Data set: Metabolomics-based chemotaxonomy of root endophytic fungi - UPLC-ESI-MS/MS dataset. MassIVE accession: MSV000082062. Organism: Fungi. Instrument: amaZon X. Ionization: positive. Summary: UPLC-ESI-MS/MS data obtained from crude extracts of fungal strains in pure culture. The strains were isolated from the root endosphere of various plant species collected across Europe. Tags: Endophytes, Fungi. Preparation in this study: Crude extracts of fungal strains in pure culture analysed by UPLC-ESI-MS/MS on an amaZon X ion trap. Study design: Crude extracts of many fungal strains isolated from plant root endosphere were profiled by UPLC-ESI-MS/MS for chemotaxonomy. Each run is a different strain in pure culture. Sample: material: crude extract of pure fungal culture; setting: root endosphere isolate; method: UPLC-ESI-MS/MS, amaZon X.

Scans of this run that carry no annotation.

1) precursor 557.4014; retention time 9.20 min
```
	259.040	0.08
	273.054	0.25
	287.003	0.70
	513.065	0.07
	525.018	0.39
	525.996	0.36
	527.007	0.11
	539.013	1.00
	540.016	0.35
	541.043	0.07
```

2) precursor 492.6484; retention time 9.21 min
```
	191.984	0.03
	217.962	0.04
	258.096	0.05
	276.079	0.07
	294.098	0.03
	388.281	0.04
	432.405	0.06
	438.265	0.06
	456.302	0.42
	457.287	0.15
	458.229	0.04
	474.270	1.00
	475.273	0.36
	476.202	0.17
```

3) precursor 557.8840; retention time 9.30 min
```
	244.026	0.03
	259.041	0.16
	272.037	0.05
	273.047	0.51
	286.996	1.00
	287.989	0.09
	513.103	0.06
	524.998	0.33
	525.979	0.28
	527.025	0.14
	539.007	0.80
	540.022	0.27
	541.005	0.10
	542.991	0.04
```

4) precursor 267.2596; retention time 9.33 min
```
	108.990	0.33
	135.031	0.11
	141.178	0.16
	150.993	0.17
	155.065	0.46
	156.114	0.13
	157.084	0.09
	162.064	0.10
	166.177	0.45
	167.157	0.14
	171.147	0.19
	177.010	0.20
	178.022	0.15
	186.906	0.10
	188.960	0.08
	191.053	0.15
	205.116	0.11
	207.053	0.10
	211.069	0.83
	213.959	0.12
	219.242	0.22
	221.205	0.20
	229.100	1.00
	237.273	0.29
	240.897	0.12
	247.086	0.56
	248.981	0.26
```

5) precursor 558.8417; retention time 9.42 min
```
	259.015	0.11
	273.037	0.33
	274.070	0.05
	280.202	0.05
	287.007	0.69
	288.012	0.11
	359.021	0.03
	497.050	0.04
	513.042	0.08
	516.235	0.03
	524.073	0.04
	525.044	0.42
	526.027	0.33
	527.020	0.20
	529.001	0.04
	539.037	1.00
	540.021	0.33
	540.967	0.09
	541.987	0.07
	542.359	0.03
```

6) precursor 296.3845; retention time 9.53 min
```
	127.129	0.11
	135.098	0.12
	169.106	0.07
	170.197	0.05
	195.087	0.03
	233.188	0.03
	243.183	0.11
	261.181	0.22
	262.187	0.04
	278.258	0.04
	279.186	1.00
	280.208	0.15
```

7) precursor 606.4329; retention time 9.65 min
```
	190.052	0.04
	308.118	0.50
	309.087	0.11
	336.109	0.25
	337.158	0.05
	354.170	0.05
	393.165	0.23
	394.217	0.06
	421.181	0.40
	422.166	0.08
	493.190	0.46
	494.178	0.12
	521.251	1.00
	522.302	0.16
```

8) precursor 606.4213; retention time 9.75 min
```
	218.109	0.03
	280.057	0.16
	294.151	0.04
	298.177	0.03
	308.109	0.30
	309.113	0.08
	393.124	0.11
	421.193	0.15
	422.193	0.04
	479.205	0.08
	493.206	1.00
	494.222	0.22
	495.185	0.03
	521.235	0.12
```

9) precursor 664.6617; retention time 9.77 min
```
	336.063	0.03
	451.200	0.06
	523.430	0.03
	537.266	0.07
	551.224	0.19
	552.346	0.05
	553.177	0.05
	606.240	0.21
	607.206	0.10
	608.268	0.04
	645.365	0.11
	646.263	1.00
	647.274	0.29
	648.206	0.06
```

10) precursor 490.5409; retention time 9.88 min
```
	256.057	0.04
	292.084	0.05
	436.275	0.17
	437.278	0.05
	454.277	0.83
	455.288	0.33
	456.335	0.04
	472.272	1.00
	473.275	0.29
	474.285	0.05
```

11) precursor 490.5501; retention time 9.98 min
```
	256.058	0.07
	274.032	0.03
	292.071	0.07
	316.110	0.03
	436.295	0.16
	437.288	0.08
	454.280	0.83
	455.272	0.28
	456.248	0.05
	472.278	1.00
	473.241	0.27
	474.319	0.04
```

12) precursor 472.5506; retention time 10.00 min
```
	274.118	0.04
	316.146	0.13
	454.263	1.00
	455.253	0.32
	456.259	0.06
```

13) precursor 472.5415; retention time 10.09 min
```
	316.108	0.13
	436.197	0.03
	454.277	1.00
	455.256	0.32
	456.248	0.06
```

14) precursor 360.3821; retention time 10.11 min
```
	131.130	0.03
	156.023	0.07
	159.078	0.04
	163.098	0.03
	170.001	0.08
	175.131	0.27
	177.150	0.07
	186.021	0.09
	203.131	0.05
	205.130	0.09
	288.210	0.05
	299.083	0.03
	332.151	0.34
	333.214	0.07
	342.166	1.00
	343.141	0.17
```

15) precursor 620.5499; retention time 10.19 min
```
	190.110	0.04
	232.064	0.10
	280.054	0.08
	294.034	0.16
	308.105	0.71
	309.121	0.11
	312.074	0.04
	321.242	0.07
	322.120	0.23
	326.148	0.11
	350.171	0.29
	351.181	0.08
	393.193	0.23
	394.155	0.06
	407.206	0.14
	408.141	0.04
	421.231	0.08
	435.227	0.38
	436.206	0.07
	493.185	0.72
	494.173	0.23
	499.375	0.10
	507.219	1.00
	508.210	0.19
	509.194	0.06
	535.212	0.94
	536.253	0.17
	537.192	0.03
```

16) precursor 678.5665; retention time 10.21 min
```
	349.135	0.05
	350.073	0.03
	352.205	0.07
	376.319	0.07
	405.198	0.04
	467.163	0.04
	481.251	0.06
	507.214	0.08
	532.261	0.05
	533.296	0.11
	537.545	0.04
	551.248	0.16
	552.282	0.07
	564.296	0.04
	565.256	0.08
	566.265	0.05
	620.289	1.00
	621.269	0.28
	622.185	0.05
	634.285	0.26
	635.312	0.10
	645.996	0.12
	647.043	0.04
	658.345	0.12
	659.452	0.17
	660.306	0.88
	661.290	0.29
	662.304	0.18
```

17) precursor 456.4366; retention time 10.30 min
```
	229.092	0.03
	231.167	0.18
	232.206	0.04
	287.212	0.04
	292.110	0.04
	294.083	0.06
	420.167	0.03
	438.212	1.00
	439.218	0.25
```

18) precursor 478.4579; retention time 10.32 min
```
	191.987	1.00
	192.974	0.09
	217.955	0.32
	230.003	0.07
	231.980	0.12
	235.946	0.15
	243.947	0.14
	246.980	0.24
	248.016	0.23
	259.995	0.19
	269.978	0.29
	272.069	0.17
	286.080	0.10
	287.994	0.09
	298.062	0.09
	312.030	0.31
	312.995	0.07
	314.114	0.16
	328.101	0.07
	336.098	0.35
	337.068	0.12
	338.066	0.26
	354.073	0.93
	355.061	0.15
	356.120	0.41
	357.029	0.07
	460.193	0.59
	461.186	0.10
```

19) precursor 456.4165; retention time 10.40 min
```
	231.195	0.21
	248.091	0.03
	292.086	0.04
	294.094	0.05
	386.195	0.03
	420.267	0.04
	438.225	1.00
	439.241	0.26
```

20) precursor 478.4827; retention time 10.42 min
```
	192.017	1.00
	193.007	0.06
	203.998	0.11
	217.979	0.40
	232.048	0.14
	235.906	0.06
	244.017	0.11
	246.998	0.12
	248.016	0.21
	259.983	0.07
	270.076	0.21
	271.025	0.04
	272.027	0.14
	284.968	0.05
	285.984	0.11
	288.045	0.04
	298.109	0.16
	312.059	0.23
	328.074	0.09
	336.061	0.31
	337.137	0.08
	338.094	0.12
	354.059	0.59
	355.042	0.16
	356.101	0.35
	357.083	0.12
	460.187	0.46
	461.211	0.11
```

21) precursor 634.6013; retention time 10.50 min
```
	218.042	0.10
	308.114	0.37
	309.066	0.07
	326.196	0.03
	336.124	0.68
	337.104	0.16
	354.094	0.05
	421.189	0.30
	422.177	0.06
	439.142	0.04
	449.239	0.19
	450.277	0.05
	521.209	1.00
	522.232	0.22
	523.316	0.03
	549.237	0.53
	550.183	0.11
	551.150	0.04
```

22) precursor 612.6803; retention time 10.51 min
```
	186.073	0.24
	196.121	1.00
	197.175	0.05
	214.106	0.49
	215.111	0.04
	286.112	0.04
	386.205	0.03
	399.248	0.23
	400.226	0.04
	417.209	0.05
	427.226	0.06
	445.022	0.03
	499.263	0.40
	500.180	0.07
	527.197	0.03
	584.226	0.18
	585.226	0.06
```

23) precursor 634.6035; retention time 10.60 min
```
	218.055	0.07
	294.114	0.04
	308.119	0.32
	309.091	0.07
	326.085	0.03
	336.137	0.43
	337.156	0.09
	354.151	0.05
	421.194	0.29
	422.119	0.05
	439.170	0.04
	449.215	0.09
	521.243	1.00
	522.203	0.18
	523.337	0.03
	549.228	0.26
	550.224	0.05
```

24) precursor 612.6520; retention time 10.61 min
```
	182.089	0.04
	186.077	0.15
	196.095	1.00
	197.099	0.17
	210.155	0.06
	214.111	0.49
	215.222	0.04
	227.239	0.03
	399.198	0.31
	400.279	0.04
	427.208	0.09
	485.236	0.04
	499.218	0.37
	500.279	0.09
	501.273	0.04
	584.313	0.14
	585.232	0.06
```

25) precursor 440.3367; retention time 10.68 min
```
	216.039	0.16
	217.009	0.03
	229.177	0.07
	242.022	0.06
	272.063	0.07
	284.124	0.04
	286.086	0.05
	310.120	0.04
	315.138	0.07
	326.135	0.05
	420.209	0.04
	421.293	0.07
	422.229	1.00
	423.237	0.23
```

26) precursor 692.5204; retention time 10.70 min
```
	263.087	0.04
	377.241	0.05
	421.242	0.04
	481.234	0.08
	507.202	0.03
	521.289	0.06
	551.416	0.04
	563.175	0.05
	565.305	0.09
	566.256	0.03
	577.224	0.04
	579.237	0.15
	580.321	0.03
	581.166	0.03
	594.282	0.11
	620.314	0.04
	634.267	1.00
	635.256	0.26
	636.286	0.06
	645.426	0.07
	646.259	0.06
	648.359	0.07
	664.405	0.05
	672.439	0.06
	673.390	0.12
	674.299	0.17
	675.166	0.08
```

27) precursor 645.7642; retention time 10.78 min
```
	200.098	0.06
	218.133	0.34
	269.016	0.14
	285.269	0.07
	287.083	0.10
	303.246	0.65
	304.263	0.18
	341.288	0.17
	359.316	0.15
	363.145	0.13
	377.319	0.19
	400.308	0.08
	410.182	0.09
	428.274	0.34
	429.297	0.11
	437.255	0.06
	481.260	0.11
	499.232	0.19
	500.288	0.10
	535.235	0.09
	601.413	0.10
	610.261	0.08
	611.417	0.10
	626.401	0.11
	627.339	0.67
	628.288	1.00
	629.335	0.30
	630.278	0.20
```

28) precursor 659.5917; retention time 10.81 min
```
	214.123	0.07
	215.115	0.04
	232.119	0.27
	283.122	0.14
	303.278	0.44
	304.332	0.10
	341.263	0.06
	359.273	0.19
	360.215	0.05
	377.264	0.21
	382.257	0.04
	400.295	0.11
	410.327	0.03
	428.262	0.26
	429.283	0.06
	451.239	0.04
	495.341	0.13
	496.288	0.05
	511.272	0.03
	513.345	0.19
	514.258	0.05
	623.369	0.05
	624.335	0.09
	625.328	0.06
	641.368	0.31
	641.501	0.04
	642.334	1.00
	643.347	0.28
```

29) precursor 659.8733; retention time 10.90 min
```
	214.103	0.12
	215.186	0.06
	229.196	0.06
	232.082	0.37
	266.061	0.06
	283.082	0.11
	285.188	0.08
	303.275	0.47
	341.313	0.13
	359.280	0.26
	360.229	0.08
	367.233	0.06
	377.289	0.18
	428.264	0.26
	429.192	0.05
	430.299	0.11
	495.305	0.05
	513.255	0.40
	514.305	0.07
	515.369	0.09
	530.314	0.05
	623.291	0.10
	624.307	0.21
	625.352	0.07
	641.306	0.34
	642.313	1.00
	643.327	0.41
	644.373	0.11
```

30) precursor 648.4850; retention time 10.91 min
```
	218.103	0.13
	250.052	0.06
	308.136	0.39
	309.088	0.05
	322.146	0.18
	336.154	0.51
	337.134	0.11
	350.156	0.22
	351.167	0.04
	354.145	0.05
	421.235	0.15
	422.260	0.04
	435.215	0.35
	436.232	0.07
	449.204	0.05
	453.256	0.04
	463.232	0.31
	464.255	0.11
	521.238	0.50
	522.276	0.10
	535.228	1.00
	536.252	0.25
	537.177	0.04
	549.286	0.12
	550.304	0.03
	563.260	0.35
	564.284	0.06
```

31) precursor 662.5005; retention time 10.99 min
```
	218.122	0.12
	235.988	0.03
	336.125	1.00
	337.124	0.19
	338.193	0.05
	354.125	0.12
	449.230	0.28
	450.249	0.07
	467.264	0.04
	535.279	0.04
	549.262	0.92
	550.250	0.22
	551.227	0.04
```

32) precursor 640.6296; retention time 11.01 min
```
	186.078	0.06
	196.103	1.00
	197.101	0.07
	214.087	0.46
	215.133	0.04
	268.066	0.05
	314.172	0.05
	427.234	0.22
	428.304	0.06
	429.365	0.03
	445.214	0.04
	527.266	0.41
	528.262	0.14
	612.320	0.13
	613.417	0.04
```

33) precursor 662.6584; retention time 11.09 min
```
	218.119	0.07
	336.114	0.89
	337.127	0.19
	354.125	0.08
	449.230	0.30
	450.196	0.07
	549.263	1.00
	550.234	0.26
	551.205	0.04
```

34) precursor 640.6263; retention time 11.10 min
```
	186.113	0.09
	196.137	1.00
	197.132	0.11
	214.110	0.56
	215.154	0.05
	314.161	0.06
	315.189	0.03
	427.271	0.32
	445.146	0.05
	527.247	0.27
	528.254	0.11
	612.245	0.12
	613.321	0.04
```

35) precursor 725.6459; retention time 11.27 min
```
	237.085	0.03
	249.150	0.03
	277.126	0.04
	377.186	0.06
	399.355	0.04
	405.350	0.11
	417.370	0.13
	418.411	0.05
	423.305	0.09
	424.339	0.04
	435.290	1.00
	436.293	0.25
	453.266	0.67
	454.288	0.16
	689.500	0.09
	690.534	0.04
	695.273	0.06
	696.115	0.03
	705.529	0.05
	706.462	0.04
	707.542	0.24
	708.570	0.06
```

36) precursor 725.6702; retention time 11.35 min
```
	251.180	0.05
	277.151	0.05
	377.223	0.05
	378.208	0.04
	395.256	0.03
	399.293	0.03
	405.318	0.11
	417.286	0.09
	423.301	0.06
	434.779	0.03
	435.272	1.00
	436.298	0.26
	453.249	0.45
	454.344	0.11
	689.445	0.07
	695.072	0.04
	695.409	0.04
	705.527	0.03
	706.479	0.05
	707.504	0.20
	708.211	0.04
	708.546	0.06
```

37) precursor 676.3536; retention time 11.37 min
```
	218.162	0.14
	219.151	0.03
	232.116	0.07
	236.140	0.03
	336.157	1.00
	337.161	0.24
	338.166	0.03
	350.179	0.52
	351.185	0.09
	354.169	0.09
	368.177	0.05
	449.238	0.19
	450.218	0.03
	463.254	0.31
	464.225	0.05
	549.233	0.51
	550.271	0.11
	563.267	0.84
	564.279	0.19
	565.307	0.03
```

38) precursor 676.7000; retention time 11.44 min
```
	218.102	0.10
	232.114	0.06
	336.161	0.93
	337.134	0.21
	338.148	0.03
	350.124	0.44
	351.153	0.12
	354.105	0.10
	368.156	0.06
	449.225	0.12
	463.261	0.23
	549.258	0.49
	550.289	0.14
	563.285	1.00
	564.278	0.29
	565.238	0.05
```

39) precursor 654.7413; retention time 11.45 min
```
	186.057	0.07
	196.121	0.96
	197.106	0.11
	200.132	0.12
	210.121	1.00
	211.164	0.13
	214.093	0.48
	228.124	0.35
	229.122	0.06
	314.090	0.11
	328.163	0.04
	427.194	0.09
	428.198	0.05
	429.374	0.04
	441.202	0.25
	442.227	0.08
	446.991	0.04
	458.915	0.05
	513.198	0.04
	527.202	0.29
	528.302	0.05
	541.253	0.56
	542.285	0.13
	543.194	0.03
	626.170	0.14
	626.398	0.08
	627.229	0.05
	636.228	0.03
```

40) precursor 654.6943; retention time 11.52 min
```
	186.085	0.04
	196.101	0.87
	197.088	0.08
	200.091	0.06
	210.151	1.00
	211.151	0.14
	214.128	0.45
	215.181	0.04
	228.080	0.25
	229.110	0.03
	314.118	0.04
	328.142	0.04
	427.290	0.10
	441.217	0.24
	442.218	0.06
	459.102	0.04
	527.264	0.30
	528.288	0.07
	541.252	0.43
	542.289	0.07
	626.278	0.21
```

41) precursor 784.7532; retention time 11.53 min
```
	234.145	0.11
	244.121	0.48
	245.089	0.08
	262.090	1.00
	263.057	0.11
	280.075	0.05
	362.143	0.16
	363.175	0.03
	441.234	0.06
	495.235	0.04
	523.238	0.32
	524.233	0.06
	541.176	0.18
	542.115	0.04
	623.231	0.14
	624.199	0.04
	756.370	0.12
```

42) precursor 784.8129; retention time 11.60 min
```
	234.084	0.12
	244.125	0.50
	245.115	0.08
	262.102	1.00
	263.119	0.09
	362.159	0.19
	363.198	0.03
	441.164	0.04
	495.106	0.08
	523.226	0.27
	524.226	0.06
	541.145	0.16
	623.255	0.10
	624.253	0.06
	756.279	0.13
	757.275	0.04
```

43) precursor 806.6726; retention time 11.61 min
```
	266.104	0.14
	284.117	0.04
	384.163	0.87
	385.174	0.20
	386.181	0.05
	402.121	0.05
	545.210	0.34
	546.243	0.12
	645.269	1.00
	646.231	0.33
	647.235	0.05
```

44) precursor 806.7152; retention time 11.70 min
```
	266.105	0.13
	284.089	0.04
	384.157	0.92
	385.126	0.21
	386.168	0.05
	402.162	0.06
	545.175	0.38
	546.245	0.08
	563.245	0.03
	645.280	1.00
	646.231	0.31
	647.252	0.06
```

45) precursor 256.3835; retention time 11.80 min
```
	100.095	0.05
	102.097	1.00
	107.064	0.05
	111.137	0.06
	114.098	0.04
	116.149	0.54
	121.107	0.07
	125.023	0.04
	130.128	0.16
	135.087	0.03
	144.079	0.14
	149.151	0.03
	152.990	0.04
	158.121	0.10
	172.126	0.17
	186.158	0.11
	200.220	0.20
	214.231	0.15
	228.178	0.03
```

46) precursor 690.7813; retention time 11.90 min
```
	218.064	0.04
	232.128	0.09
	250.134	0.05
	336.176	0.44
	337.200	0.06
	350.161	0.78
	351.140	0.18
	354.169	0.06
	368.136	0.08
	369.207	0.04
	463.227	0.28
	464.291	0.04
	477.324	0.15
	478.281	0.04
	563.269	1.00
	564.248	0.21
	577.247	0.47
	578.235	0.10
```

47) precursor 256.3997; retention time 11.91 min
```
	102.136	1.00
	115.999	0.08
	123.047	0.04
	130.132	0.05
	135.084	0.06
	138.991	0.08
	144.090	0.13
	149.162	0.03
	156.990	0.09
	158.113	0.16
	172.155	0.07
	186.149	0.04
	200.240	0.03
	212.039	0.04
	213.053	0.05
	214.221	0.03
	219.235	0.18
	237.145	0.49
	239.085	0.07
```

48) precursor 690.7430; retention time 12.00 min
```
	218.110	0.08
	232.116	0.14
	250.075	0.05
	336.143	0.44
	337.129	0.08
	350.153	0.97
	351.195	0.23
	352.172	0.05
	368.139	0.08
	369.167	0.04
	463.248	0.26
	464.264	0.05
	477.209	0.12
	563.257	1.00
	564.300	0.21
	576.269	0.04
	577.255	0.57
	578.268	0.10
```

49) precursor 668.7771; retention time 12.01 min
```
	196.135	0.26
	200.110	0.06
	210.161	1.00
	211.143	0.12
	214.123	0.14
	228.116	0.35
	229.161	0.06
	441.257	0.25
	442.280	0.07
	455.221	0.09
	541.259	0.38
	542.294	0.09
	555.258	0.11
	639.993	0.03
	640.402	0.11
	641.321	0.04
```

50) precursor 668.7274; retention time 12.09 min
```
	196.126	0.26
	200.157	0.05
	210.107	1.00
	211.089	0.08
	214.036	0.20
	228.103	0.31
	229.070	0.04
	328.169	0.04
	441.174	0.11
	441.333	0.05
	442.214	0.05
	455.321	0.06
	459.148	0.04
	541.293	0.24
	542.214	0.10
	555.288	0.10
	640.231	0.10
```

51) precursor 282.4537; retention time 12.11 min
```
	107.060	0.03
	109.125	0.09
	111.100	0.12
	121.107	0.08
	125.046	0.04
	135.104	0.12
	137.129	0.05
	142.162	0.04
	149.124	0.18
	151.147	0.07
	163.190	0.21
	165.164	0.04
	167.142	0.04
	177.126	0.08
	184.110	0.03
	191.126	0.08
	198.206	0.04
	205.172	0.03
	212.178	0.03
	247.244	1.00
	248.263	0.15
	265.195	0.69
	266.223	0.10
```
